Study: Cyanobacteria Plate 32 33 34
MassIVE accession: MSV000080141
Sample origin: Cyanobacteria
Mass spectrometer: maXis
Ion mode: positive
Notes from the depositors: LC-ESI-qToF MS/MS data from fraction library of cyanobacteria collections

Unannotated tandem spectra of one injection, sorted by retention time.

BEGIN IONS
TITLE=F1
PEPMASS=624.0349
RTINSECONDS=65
622.028 100
540.004 13
475.991 7
455.984 5
393.970 5
END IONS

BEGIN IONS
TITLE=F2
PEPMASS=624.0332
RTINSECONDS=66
622.029 100
540.005 11
477.989 10
393.967 6
475.996 4
415.974 4
END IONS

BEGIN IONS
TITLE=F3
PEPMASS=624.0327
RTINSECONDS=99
622.029 100
540.005 13
455.987 6
393.969 6
477.989 5
558.014 5
624.039 5
475.994 5
331.953 5
END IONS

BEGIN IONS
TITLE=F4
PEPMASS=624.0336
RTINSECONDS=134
622.029 100
540.006 12
477.991 12
393.970 6
331.953 6
475.991 6
624.034 5
455.984 5
415.969 4
457.982 4
558.017 4
END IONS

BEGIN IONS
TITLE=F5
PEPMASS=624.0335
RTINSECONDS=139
622.028 100
540.006 10
558.010 6
351.956 5
393.970 4
END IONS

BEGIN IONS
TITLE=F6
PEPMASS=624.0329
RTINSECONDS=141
622.029 100
540.004 15
475.998 6
393.971 4
455.987 4
477.989 4
END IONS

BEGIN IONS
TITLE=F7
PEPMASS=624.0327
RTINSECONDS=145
622.028 100
540.004 13
477.988 11
558.015 7
413.976 5
455.988 5
393.969 5
351.960 5
475.993 4
331.953 4
END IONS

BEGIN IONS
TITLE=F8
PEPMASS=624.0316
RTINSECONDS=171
622.029 100
540.004 11
558.014 5
475.993 4
END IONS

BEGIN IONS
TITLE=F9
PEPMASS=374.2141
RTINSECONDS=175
374.215 100
220.080 11
166.067 11
188.055 11
204.084 9
140.053 8
229.096 7
255.109 7
152.049 7
189.068 6
203.079 6
372.191 6
372.228 6
161.048 5
173.042 5
156.097 5
218.098 4
237.156 4
202.071 4
180.043 4
END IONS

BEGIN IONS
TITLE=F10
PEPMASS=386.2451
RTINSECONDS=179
188.053 100
386.244 81
170.116 37
205.080 30
154.123 24
186.150 20
152.049 18
138.091 18
189.057 15
185.165 14
213.160 13
370.232 13
370.732 10
375.196 9
171.122 6
123.081 6
110.100 6
214.144 5
280.170 5
291.197 5
208.133 5
190.054 5
354.219 5
123.118 4
155.130 4
136.976 4
173.029 4
206.083 4
END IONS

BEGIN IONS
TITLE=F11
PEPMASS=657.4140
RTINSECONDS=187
340.258 100
453.342 56
341.261 36
213.159 21
100.113 20
454.351 17
439.328 10
129.099 10
114.089 9
455.351 9
185.167 8
210.147 7
128.107 6
200.161 5
END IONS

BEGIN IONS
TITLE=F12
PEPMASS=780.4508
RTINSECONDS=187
780.451 100
639.332 43
640.339 22
470.268 15
114.128 12
622.336 8
188.053 8
512.273 7
593.289 7
621.315 6
408.198 5
654.374 5
END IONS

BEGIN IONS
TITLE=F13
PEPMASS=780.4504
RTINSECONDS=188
780.450 100
639.336 40
640.332 15
470.264 13
114.127 13
115.135 10
611.376 10
593.289 9
621.320 9
653.394 8
594.304 5
END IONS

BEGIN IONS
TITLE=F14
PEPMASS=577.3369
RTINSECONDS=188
213.160 100
142.086 49
114.091 41
214.162 15
115.094 8
374.239 7
365.184 7
227.175 6
575.277 5
510.269 4
185.162 4
END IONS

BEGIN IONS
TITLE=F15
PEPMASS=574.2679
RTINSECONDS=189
213.159 100
142.085 46
574.266 46
114.092 38
510.267 28
474.292 14
365.186 12
374.245 8
512.275 8
134.098 8
334.175 7
511.276 7
362.248 7
321.196 7
366.197 7
211.005 6
220.131 6
335.183 6
475.304 6
185.161 6
227.170 5
320.187 5
440.189 5
277.144 4
307.182 4
390.239 4
END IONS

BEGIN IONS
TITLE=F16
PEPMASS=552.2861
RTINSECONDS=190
355.145 100
291.146 78
345.184 60
357.140 37
356.147 31
293.144 19
198.150 18
552.287 18
337.131 17
170.154 13
263.118 11
346.185 9
489.287 7
218.090 7
292.152 7
255.124 6
488.284 6
182.117 6
210.110 6
281.184 6
319.135 5
339.131 5
154.091 4
171.157 4
END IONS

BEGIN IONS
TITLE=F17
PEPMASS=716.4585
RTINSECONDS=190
716.459 100
369.274 88
100.112 86
587.378 42
370.277 33
341.275 13
165.090 11
224.163 11
588.378 10
414.274 10
196.170 10
315.173 9
209.127 9
138.098 8
242.175 7
234.147 7
426.295 6
199.188 6
442.268 6
713.334 6
369.219 5
651.365 5
571.334 5
649.356 4
415.270 4
END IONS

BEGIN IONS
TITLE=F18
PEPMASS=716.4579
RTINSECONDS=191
716.460 100
369.276 90
100.112 68
370.278 35
587.383 26
134.095 13
588.380 13
242.173 11
414.279 10
234.144 9
315.170 8
341.276 8
371.284 8
224.164 7
196.172 7
197.170 5
649.349 5
442.265 4
182.188 4
227.135 4
426.297 4
701.558 4
END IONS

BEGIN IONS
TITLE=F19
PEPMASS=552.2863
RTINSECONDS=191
355.145 100
345.183 65
357.143 42
291.147 40
292.151 23
552.285 21
152.109 13
170.154 13
356.146 12
293.143 12
198.150 11
337.135 9
346.184 9
245.105 9
154.122 9
219.146 8
112.041 8
141.101 7
281.182 7
190.097 7
245.132 7
358.153 7
98.060 7
166.089 6
263.114 6
208.111 6
181.131 5
253.189 5
END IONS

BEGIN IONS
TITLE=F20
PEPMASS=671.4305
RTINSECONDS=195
340.260 100
453.344 42
341.262 24
100.112 16
185.165 12
454.346 10
210.148 8
213.159 8
END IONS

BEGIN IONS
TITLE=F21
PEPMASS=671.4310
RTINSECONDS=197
340.259 100
453.342 38
341.262 20
100.113 20
185.165 12
454.346 10
210.149 10
213.159 9
354.273 5
END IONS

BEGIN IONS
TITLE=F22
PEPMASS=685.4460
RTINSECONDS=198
354.275 100
467.359 47
100.112 35
355.278 21
227.175 18
468.361 13
210.150 9
199.180 8
END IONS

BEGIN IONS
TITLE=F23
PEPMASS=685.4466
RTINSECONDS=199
354.275 100
100.113 43
467.359 42
355.278 19
227.175 17
468.362 14
210.148 8
199.180 7
END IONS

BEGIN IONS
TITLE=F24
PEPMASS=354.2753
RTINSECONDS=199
188.053 100
189.054 20
205.080 9
186.038 8
206.087 6
155.074 5
190.048 5
END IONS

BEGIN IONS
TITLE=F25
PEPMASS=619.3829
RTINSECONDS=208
540.005 100
269.937 40
475.988 40
558.018 36
331.950 31
477.988 30
393.973 29
413.978 26
455.988 26
541.003 21
290.922 20
287.944 18
411.983 18
291.937 17
292.917 16
351.960 16
353.952 14
352.940 13
415.972 13
204.972 12
311.942 11
182.969 11
248.981 10
387.206 10
495.999 10
559.006 9
333.947 9
212.909 9
END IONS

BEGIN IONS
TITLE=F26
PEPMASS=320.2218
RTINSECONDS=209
320.220 100
172.133 12
162.976 10
131.084 8
154.121 6
140.104 6
155.103 5
107.050 4
93.067 4
276.203 3
END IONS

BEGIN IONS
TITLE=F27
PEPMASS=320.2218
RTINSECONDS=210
320.221 100
91.056 10
162.974 10
149.099 10
131.083 8
140.108 8
123.080 7
172.133 7
154.124 6
155.104 6
164.970 6
107.049 5
121.102 4
119.087 4
93.070 4
END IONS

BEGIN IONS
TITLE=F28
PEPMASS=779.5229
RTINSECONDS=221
779.524 100
491.258 6
776.515 6
322.230 5
494.324 5
607.393 5
736.502 5
487.293 4
735.496 4
END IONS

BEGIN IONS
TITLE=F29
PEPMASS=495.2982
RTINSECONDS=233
495.297 100
285.135 75
303.146 40
253.113 36
271.121 25
254.114 15
267.128 13
286.139 13
268.118 12
223.097 10
235.103 10
186.115 9
255.121 8
304.151 7
272.124 6
225.115 6
273.145 5
END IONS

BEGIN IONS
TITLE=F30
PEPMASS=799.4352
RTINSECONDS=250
799.435 100
771.438 4
742.370 4
437.191 3
772.435 2
END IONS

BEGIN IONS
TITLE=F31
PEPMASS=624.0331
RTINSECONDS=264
622.029 100
540.006 12
477.989 10
393.968 9
558.013 8
351.961 8
413.974 7
455.989 6
475.996 6
END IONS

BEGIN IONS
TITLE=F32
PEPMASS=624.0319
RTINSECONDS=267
622.029 100
540.003 11
475.988 7
558.014 6
393.971 5
415.976 5
455.984 5
477.987 5
289.939 4
END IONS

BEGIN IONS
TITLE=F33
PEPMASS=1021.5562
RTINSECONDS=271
1021.557 100
989.527 13
990.529 9
957.494 5
END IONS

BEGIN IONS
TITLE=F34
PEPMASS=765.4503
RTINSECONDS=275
765.451 100
765.305 5
END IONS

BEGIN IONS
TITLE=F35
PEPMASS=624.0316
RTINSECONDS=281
622.027 100
540.002 17
477.990 16
393.967 12
331.950 10
558.011 9
351.958 7
455.990 7
475.991 6
624.041 5
290.926 5
186.967 4
391.973 4
289.941 4
END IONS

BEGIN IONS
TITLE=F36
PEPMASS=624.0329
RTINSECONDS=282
622.028 100
540.003 11
477.989 6
393.971 5
END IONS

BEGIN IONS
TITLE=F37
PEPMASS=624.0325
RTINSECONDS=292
622.029 100
540.004 17
475.994 13
477.995 6
393.970 5
558.016 5
415.972 4
END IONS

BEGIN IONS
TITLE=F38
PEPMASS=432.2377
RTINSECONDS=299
164.106 100
274.143 34
404.245 24
432.238 23
405.246 16
149.081 13
165.110 10
161.095 10
121.066 10
135.083 7
275.143 4
END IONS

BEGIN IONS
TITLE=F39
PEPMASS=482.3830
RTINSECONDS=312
482.383 100
403.176 21
177.089 14
404.172 11
293.212 9
313.276 7
331.153 5
END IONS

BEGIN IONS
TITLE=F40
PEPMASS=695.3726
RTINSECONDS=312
425.155 100
353.133 78
239.065 51
426.157 44
481.341 28
354.136 23
368.253 14
240.067 8
427.157 8
403.169 8
END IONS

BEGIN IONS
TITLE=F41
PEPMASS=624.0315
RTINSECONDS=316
622.029 100
393.967 10
540.005 10
477.990 8
331.950 6
455.989 5
186.963 5
475.991 5
624.032 4
351.962 4
END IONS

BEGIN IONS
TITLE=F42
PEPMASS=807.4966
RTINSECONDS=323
807.496 100
551.359 15
313.166 14
331.174 5
552.367 5
332.178 4
314.166 4
END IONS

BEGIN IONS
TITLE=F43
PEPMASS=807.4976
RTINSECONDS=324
807.498 100
313.166 4
779.482 3
END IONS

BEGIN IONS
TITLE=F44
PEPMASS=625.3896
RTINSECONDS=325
625.392 100
622.029 94
623.029 37
540.007 13
455.985 10
371.160 9
290.925 8
475.993 8
477.990 7
558.013 6
414.974 6
428.175 5
329.956 5
124.001 5
559.016 5
623.441 5
227.925 5
269.936 5
349.966 5
289.946 5
351.962 5
286.112 5
457.989 4
155.093 4
END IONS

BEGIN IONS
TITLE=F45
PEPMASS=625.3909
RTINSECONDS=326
625.391 100
622.028 98
623.030 48
540.005 18
413.975 10
289.944 9
558.018 9
415.971 8
331.950 8
351.960 8
393.973 7
477.986 7
371.957 7
247.963 7
457.974 7
475.983 7
125.990 7
269.999 6
271.936 6
455.987 6
478.982 6
290.938 5
332.963 5
290.995 5
541.004 5
559.008 5
349.964 4
END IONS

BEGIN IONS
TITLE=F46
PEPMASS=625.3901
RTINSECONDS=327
622.027 100
625.391 36
623.027 29
540.001 16
331.954 13
455.986 9
477.991 8
351.956 8
269.937 7
413.969 7
329.947 7
309.949 7
311.946 7
558.006 7
332.949 6
393.975 6
349.963 6
373.956 6
354.931 5
315.184 4
END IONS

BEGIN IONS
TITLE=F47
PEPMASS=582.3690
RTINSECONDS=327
582.369 100
357.300 21
344.201 21
150.134 15
339.284 15
358.306 12
199.092 11
END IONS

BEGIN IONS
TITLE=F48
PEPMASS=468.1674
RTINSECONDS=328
468.166 100
419.168 5
240.083 4
END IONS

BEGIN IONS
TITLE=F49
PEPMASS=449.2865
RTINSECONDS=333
449.285 100
388.220 5
END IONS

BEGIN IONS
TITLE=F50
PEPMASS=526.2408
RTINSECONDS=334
526.240 100
177.092 28
331.150 17
174.053 12
332.144 9
217.084 8
178.094 7
218.082 6
209.094 5
461.166 5
END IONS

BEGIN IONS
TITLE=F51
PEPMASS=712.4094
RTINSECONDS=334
196.134 100
508.337 78
186.111 34
509.342 24
197.136 12
325.245 12
381.236 11
210.151 11
140.107 8
480.340 7
187.117 7
510.342 6
326.249 6
353.242 6
508.256 5
354.240 4
381.177 4
END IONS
